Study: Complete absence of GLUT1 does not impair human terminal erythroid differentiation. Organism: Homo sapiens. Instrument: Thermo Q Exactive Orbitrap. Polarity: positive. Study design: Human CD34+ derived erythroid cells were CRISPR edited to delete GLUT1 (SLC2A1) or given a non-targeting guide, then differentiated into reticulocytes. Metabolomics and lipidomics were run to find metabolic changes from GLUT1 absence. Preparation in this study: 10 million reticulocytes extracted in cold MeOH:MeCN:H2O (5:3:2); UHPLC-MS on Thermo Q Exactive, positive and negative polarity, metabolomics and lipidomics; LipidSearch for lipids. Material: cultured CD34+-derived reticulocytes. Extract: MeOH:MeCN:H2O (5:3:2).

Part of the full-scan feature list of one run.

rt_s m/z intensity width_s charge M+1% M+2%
121 774.632 3.6e4 8 - - -
121 678.469 3.2e4 4 - - -
121 270.279 3.1e4 2 - - -
121 674.134 3.1e4 4 - - -
121 812.615 3.1e4 14 - - -
121 275.163 3.1e4 3 - - -
121 795.571 3.0e4 12 - - -
121 369.348 3.0e4 3 - - -
121 748.525 2.9e4 22 - - -
121 773.623 2.6e4 7 - - -
121 812.543 2.3e4 9 - - -
121 759.635 2.3e4 10 - - -
121 774.599 2.2e4 9 - - -
121 724.523 2.2e4 14 - - -
121 793.591 2.2e4 9 - - -
121 494.360 1.5e4 2 - - -
121 122.097 1.5e4 4 - - -
121 755.575 1.4e4 15 - - -
121 131.962 1.4e4 3 - - -
121 412.341 2.0e5 2 1 26 -
121 279.093 1.9e5 2 - - -
121 328.211 1.6e5 2 - - -
121 293.174 1.1e5 3 - - -
121 109.065 1.1e5 2 - - -
121 177.164 4.5e4 2 - - -
121 195.174 2.1e4 2 - - -
121 728.556 1.7e4 20 - - -
121 185.153 1.3e4 3 - - -
121 145.985 1.2e4 3 - - -
122 277.179 2.6e5 2 1 20 -
122 286.310 2.4e5 4 1 18 -
122 450.357 2.1e5 2 1 25 -
122 313.237 1.9e5 2 1 16 -
122 107.049 1.7e5 2 - - -
122 161.096 1.2e5 2 - - -
122 702.563 1.1e5 9 - - -
122 262.143 1.0e5 2 - - -
122 203.106 7.8e4 2 - - -
122 339.154 5.5e4 4 - - -
122 747.608 5.1e4 11 - - -
122 219.174 4.7e4 2 - - -
122 149.060 4.0e4 2 - - -
122 367.368 3.3e4 2 - - -
122 221.117 2.9e4 4 - - -
122 157.122 1.7e4 2 - - -
122 528.308 1.5e4 4 - - -
122 716.521 1.4e4 13 - - -
122 259.169 2.1e5 2 - - -
122 435.214 1.6e5 2 1 23 -
122 442.315 1.5e5 2 1 24 -
122 395.242 7.8e4 2 - - -
122 423.234 5.3e4 2 - - -
122 573.031 4.5e4 2 - - -
122 595.013 4.3e4 2 - - -
122 571.034 4.0e4 2 - - -
122 309.169 3.6e4 2 - - -
122 240.195 3.4e4 2 - - -
122 192.138 2.5e4 2 - - -
122 268.299 2.0e4 2 - - -
122 185.077 2.0e4 10 - - -
122 322.258 1.9e4 8 - - -
122 677.552 1.8e4 11 - - -
122 816.645 1.2e4 7 - - -
123 476.373 1.0e5 2 - - -
123 422.323 8.6e4 2 - - -
123 314.341 7.4e4 2 - - -
123 417.224 4.8e4 2 - - -
123 265.179 4.2e4 2 - - -
123 418.279 3.1e4 2 - - -
123 181.122 2.9e4 2 - - -
123 255.231 2.1e4 5 - - -
123 283.190 1.9e4 6 - - -
123 380.256 2.4e5 3 1 17 -
123 198.185 1.9e5 2 - - -
123 546.352 1.3e5 2 1 21 -
123 356.242 9.5e4 2 1 26 -
123 746.604 9.0e4 12 - - -
123 788.615 8.7e4 13 1 40 -
123 247.130 8.5e4 2 - - -
123 255.122 8.4e4 2 - - -
123 796.619 7.1e4 11 1 53 24
123 809.586 6.4e4 13 - - -
123 327.008 6.3e4 1 - - -
123 356.388 6.2e4 2 - - -
123 125.000 6.0e4 11 - - -
123 209.117 5.6e4 1 - - -
123 237.112 5.4e4 2 - - -
123 751.544 5.3e4 19 - - -
123 792.588 5.0e4 8 - - -
123 354.318 5.0e4 14 - - -
123 787.603 4.1e4 12 - - -
123 778.572 4.0e4 68 - - -
123 480.212 3.7e4 2 - - -
123 772.620 3.5e4 12 - - -
123 748.618 3.3e4 11 1 45 -
123 150.037 2.2e4 2 - - -
123 314.284 2.2e4 2 - - -
123 767.575 2.1e4 10 - - -
123 772.549 2.1e4 6 - - -
123 822.635 2.0e4 10 - - -
123 402.237 1.9e4 2 - - -
123 813.617 1.8e4 8 - - -
123 775.566 1.2e4 5 - - -
123 269.211 1.0e4 5 - - -
123 784.582 2.6e5 14 1 44 -
123 90.977 1.4e5 2 - - -
123 371.326 1.3e5 2 - - -
123 482.359 6.6e4 4 1 26 -
123 299.182 5.9e4 5 - - -
123 269.128 4.3e4 7 - - -
123 794.567 4.2e4 17 - - -
123 226.951 3.9e4 2 - - -
123 417.308 3.8e4 2 - - -
123 395.326 3.3e4 2 - - -
123 381.329 2.7e4 13 - - -
123 127.112 2.5e4 2 - - -
123 777.560 2.3e4 22 - - -
123 714.506 2.0e4 11 - - -
123 305.172 1.7e4 5 - - -
123 263.162 1.5e4 5 - - -
123 233.114 1.4e4 4 - - -
123 726.538 1.3e4 3 - - -
123 84.081 1.1e4 4 - - -
123 707.540 9.7e3 10 - - -
124 452.373 6.2e4 2 - - -
124 423.323 5.1e4 3 1 40 -
124 464.349 3.6e4 3 - - -
124 276.232 3.4e4 2 - - -
124 315.156 3.1e4 3 - - -
124 801.676 2.8e4 2 - - -
124 510.391 2.5e4 6 - - -
124 797.586 2.5e4 40 - - -
124 375.213 2.1e4 3 - - -
124 267.194 2.1e4 12 - - -
124 680.449 1.9e4 2 - - -
124 107.086 1.7e4 2 - - -
124 453.167 2.4e5 2 1 29 -
124 295.190 2.3e5 2 1 17 -
124 413.072 1.1e5 2 1 28 -
124 284.331 9.6e4 3 1 24 -
124 119.086 8.6e4 2 - - -
124 823.657 8.4e4 3 1 73 22
124 281.138 7.6e4 2 - - -
124 555.317 7.2e4 2 - - -
124 151.112 6.4e4 2 - - -
124 298.310 6.0e4 4 - - -
124 402.393 5.7e4 2 - - -
124 135.081 5.0e4 2 - - -
124 235.133 3.1e4 2 - - -
124 319.310 1.9e4 2 - - -
124 383.330 1.4e4 4 - - -
125 331.310 7.9e4 3 - - -
125 342.336 7.3e4 2 - - -
125 172.169 5.3e4 2 - - -
125 271.188 4.3e4 1 - - -
125 400.378 4.1e4 2 - - -
125 297.242 3.2e4 13 - - -
125 436.148 2.8e4 2 - - -
125 289.673 2.4e4 4 - - -
125 221.151 2.1e4 2 - - -
125 255.195 1.5e4 4 - - -
125 237.185 1.4e4 11 - - -
125 357.202 1.3e4 2 - - -
125 775.637 1.3e4 4 - - -
125 440.409 5.4e4 2 - - -
125 382.295 4.6e4 2 - - -
125 161.987 3.8e4 2 - - -
125 404.277 3.3e4 2 - - -
125 330.264 1.8e4 5 - - -
126 358.367 2.1e5 3 1 23 -
126 85.077 1.3e5 3 - - -
126 335.219 1.0e5 4 1 19 -
126 540.437 7.7e4 2 - - -
126 251.164 6.4e4 2 - - -
126 270.722 5.9e4 2 - - -
126 478.388 3.0e4 2 - - -
126 373.294 2.4e4 2 - - -
126 82.946 1.3e4 3 - - -
126 431.324 2.4e5 2 1 26 -
126 179.106 1.7e5 2 - - -
126 409.342 1.4e5 2 1 32 -
126 413.287 7.9e4 2 - - -
126 256.227 6.8e4 2 - - -
126 278.209 4.8e4 2 - - -
126 279.193 2.5e4 2 - - -
126 592.396 2.1e4 4 - - -
126 137.132 2.0e4 2 - - -
126 239.200 1.8e4 7 - - -
126 368.352 1.7e4 2 - - -
126 326.341 1.6e4 2 - - -
126 454.373 1.5e4 3 - - -
127 806.565 2.7e5 2 1 43 -
127 601.347 1.4e5 2 1 30 -
127 725.556 1.4e5 2 1 38 -
127 808.583 1.3e5 12 - - -
127 149.060 9.9e4 2 - - -
127 723.540 7.6e4 2 1 32 -
127 768.586 7.4e4 2 1 42 -
127 764.521 7.4e4 13 1 47 -
127 810.597 7.3e4 2 1 43 -
127 830.566 7.0e4 2 1 44 29
127 835.665 6.8e4 2 1 50 -
127 205.122 6.4e4 1 - - -
127 828.550 5.5e4 2 1 50 -
127 754.534 5.2e4 2 1 51 -
127 818.598 4.7e4 3 1 60 -
127 324.162 4.4e4 4 - - -
127 776.556 4.4e4 21 - - -
127 778.534 4.0e4 2 - - -
127 794.601 3.7e4 2 - - -
127 796.545 3.5e4 2 - - -
127 814.571 3.4e4 2 - - -
127 840.571 3.1e4 3 1 68 -
127 834.598 3.1e4 8 1 57 -
127 300.289 3.0e4 2 - - -
127 858.581 3.0e4 3 1 51 -
127 329.149 3.0e4 1 - - -
127 381.243 3.0e4 6 - - -
127 374.141 2.9e4 2 - - -
127 341.250 2.8e4 18 - - -
127 321.240 2.7e4 22 - - -
127 833.650 2.6e4 2 - - -
127 697.524 2.6e4 2 - - -
127 327.271 2.5e4 14 - - -
127 383.258 2.5e4 6 - - -
127 822.562 2.5e4 2 - - -
127 359.218 2.4e4 2 - - -
127 183.174 2.2e4 6 - - -
127 824.577 2.0e4 6 - - -
127 772.519 2.0e4 19 1 53 -
127 367.263 1.7e4 2 - - -
127 351.214 1.6e4 12 - - -
127 333.203 1.6e4 10 - - -
127 459.329 1.6e4 4 - - -
127 153.127 1.5e4 3 - - -
127 415.303 1.5e4 4 - - -
127 838.507 1.4e4 20 - - -
127 191.107 1.3e4 3 - - -
127 425.355 1.1e4 7 - - -
127 327.251 1.0e4 3 - - -
127 360.362 1.6e5 3 1 26 -
127 317.172 8.7e4 2 - - -
127 278.248 6.9e4 2 - - -
127 212.201 6.7e4 2 - - -
127 450.355 5.3e4 2 - - -
127 140.068 3.9e4 3 - - -
127 239.127 3.1e4 2 - - -
127 269.128 2.6e4 2 - - -
127 793.553 2.3e4 23 - - -
127 623.329 1.9e4 2 - - -
127 339.133 1.8e4 3 - - -
127 361.234 1.6e4 3 - - -
127 371.277 1.4e4 5 - - -
127 291.193 1.1e4 7 - - -
127 251.200 1.1e4 5 - - -
127 498.399 1.1e4 3 - - -
127 798.533 1.1e4 19 - - -
127 816.545 1.0e4 18 - - -
128 277.179 1.2e5 2 - - -
128 282.050 9.8e4 2 - - -
128 248.059 7.7e4 3 - - -
128 207.032 7.6e4 1 - - -
128 283.048 7.1e4 2 - - -
128 221.117 5.8e4 2 - - -
128 315.093 5.6e4 2 - - -
128 323.077 5.3e4 1 - - -
128 191.143 4.2e4 2 - - -
128 241.141 3.7e4 3 - - -
128 454.389 3.0e4 3 - - -
128 300.061 2.9e4 2 - - -
128 352.320 1.3e4 2 - - -
128 337.075 2.8e5 2 1 21 14
128 323.159 2.4e5 4 - - -
128 299.062 1.6e5 2 - - -
128 170.096 1.0e5 2 - - -
128 307.188 6.8e4 2 1 20 -
128 337.235 6.3e4 3 - - -
128 337.104 4.6e4 2 - - -
128 302.232 3.0e4 2 - - -
128 285.205 2.7e4 3 - - -
128 213.185 2.5e4 3 - - -
128 332.279 2.2e4 2 - - -
128 342.373 1.5e4 2 - - -
128 369.261 1.2e4 5 - - -
128 408.332 1.1e4 4 - - -
129 381.261 2.5e5 3 1 19 -
129 420.332 2.4e5 2 1 24 -
129 376.306 2.2e5 2 1 19 -
129 425.287 1.5e5 2 1 23 -
129 191.179 9.4e4 2 - - -
129 404.337 8.2e4 2 - - -
129 464.358 7.8e4 2 - - -
129 151.096 6.9e4 2 - - -
129 448.363 5.2e4 2 - - -
129 469.314 4.9e4 2 - - -
129 252.120 4.8e4 2 - - -
129 135.117 4.7e4 2 - - -
129 341.268 3.2e4 2 - - -
129 235.167 2.9e4 3 - - -
129 449.363 2.8e4 3 - - -
129 391.146 2.5e4 4 - - -
129 360.311 2.5e4 2 - - -
129 197.190 1.4e4 6 - - -
129 369.384 1.3e4 4 - - -
129 787.506 9.5e3 6 - - -
129 204.123 7.5e3 4 - - -
129 167.070 1.6e5 3 - - -
129 339.251 1.0e5 2 - - -
129 281.247 7.5e4 4 1 24 -
129 193.122 4.1e4 3 - - -
129 299.258 3.1e4 2 - - -
129 533.431 2.6e4 2 - - -
129 253.216 2.3e4 4 - - -
130 487.091 1.4e5 3 1 36 21
130 445.340 8.0e4 2 - - -
130 447.099 7.5e4 4 - - -
130 357.278 5.5e4 3 - - -
130 510.168 5.2e4 3 - - -
130 465.110 4.9e4 2 - - -
130 423.358 4.9e4 2 1 41 -
130 482.136 3.1e4 2 - - -
130 233.154 1.5e4 4 - - -
130 339.193 1.4e4 3 - - -
130 182.009 2.7e5 2 - - -
130 305.232 1.1e4 7 - - -
130 174.128 8.6e3 3 - - -
131 492.404 7.0e4 3 1 32 -
131 327.214 5.8e4 7 1 17 -
131 281.165 3.6e4 2 - - -
131 786.503 1.9e4 12 - - -
131 186.185 1.7e4 4 - - -
131 385.292 1.4e4 4 - - -
131 202.180 1.4e4 57 - - -
131 321.204 1.2e4 2 - - -
131 429.319 1.2e4 4 - - -
131 473.345 9.9e3 3 - - -
131 690.506 8.2e3 3 - - -
131 380.256 2.5e5 18 - - -
131 502.292 1.3e5 3 1 29 -
131 429.089 5.9e4 4 - - -
131 524.274 3.7e4 3 1 29 -
131 547.483 3.4e4 3 1 36 -
131 312.362 3.1e4 5 - - -
131 255.232 3.0e4 2 - - -
131 279.232 2.8e4 11 - - -
131 249.183 2.5e4 5 - - -
131 264.268 2.0e4 17 - - -
131 227.200 1.8e4 5 - - -
131 237.221 1.4e4 3 - - -
131 181.159 9.0e3 3 - - -
132 197.151 7.1e4 3 - - -
132 402.237 6.2e4 18 1 23 -
132 359.342 2.9e4 4 - - -
132 743.540 2.1e4 26 - - -
132 370.368 1.5e4 3 - - -
132 197.103 1.4e4 9 - - -
132 179.143 1.4e4 7 - - -
132 463.377 1.3e4 3 - - -
132 342.300 1.2e4 4 - - -
132 436.341 1.1e4 3 - - -
132 802.597 9.3e3 18 - - -
132 280.263 4.8e4 3 - - -
132 320.256 3.7e4 3 - - -
132 293.208 3.5e4 3 - - -
132 271.226 1.9e4 3 - - -
132 506.420 1.6e4 2 - - -
132 393.298 9.6e3 3 - - -
132 276.119 6.8e3 3 - - -
133 623.355 9.2e4 2 - - -
133 266.211 7.9e4 2 - - -
133 221.153 7.1e4 3 - - -
133 165.091 6.6e4 2 - - -
133 470.368 2.7e4 3 - - -
133 267.172 2.6e5 2 - - -
133 289.153 1.9e5 2 - - -
133 365.266 1.6e5 2 - - -
133 388.341 9.1e4 1 - - -
133 360.310 7.3e4 2 - - -
133 98.985 5.9e4 2 - - -
133 529.472 5.8e4 3 1 34 -
133 387.271 5.7e4 2 - - -
133 382.316 4.3e4 2 - - -
133 426.342 3.8e4 2 - - -
133 431.298 2.7e4 2 - - -
133 203.143 2.1e4 2 - - -
133 424.219 1.8e4 17 - - -
133 107.061 1.7e4 9 - - -
133 452.277 1.2e4 4 - - -
133 200.996 7.4e3 4 - - -
134 404.336 2.5e5 2 1 24 -
134 179.093 2.0e5 8 1 8 -
134 219.211 1.4e5 3 1 18 -
134 122.071 1.4e5 7 - - -
134 497.344 8.8e4 2 - - -
134 198.185 8.7e4 2 - - -
134 136.087 8.0e4 3 - - -
134 417.344 7.5e4 1 - - -
134 235.169 6.1e4 2 - - -
134 151.097 6.1e4 2 - - -
134 343.245 5.8e4 2 - - -
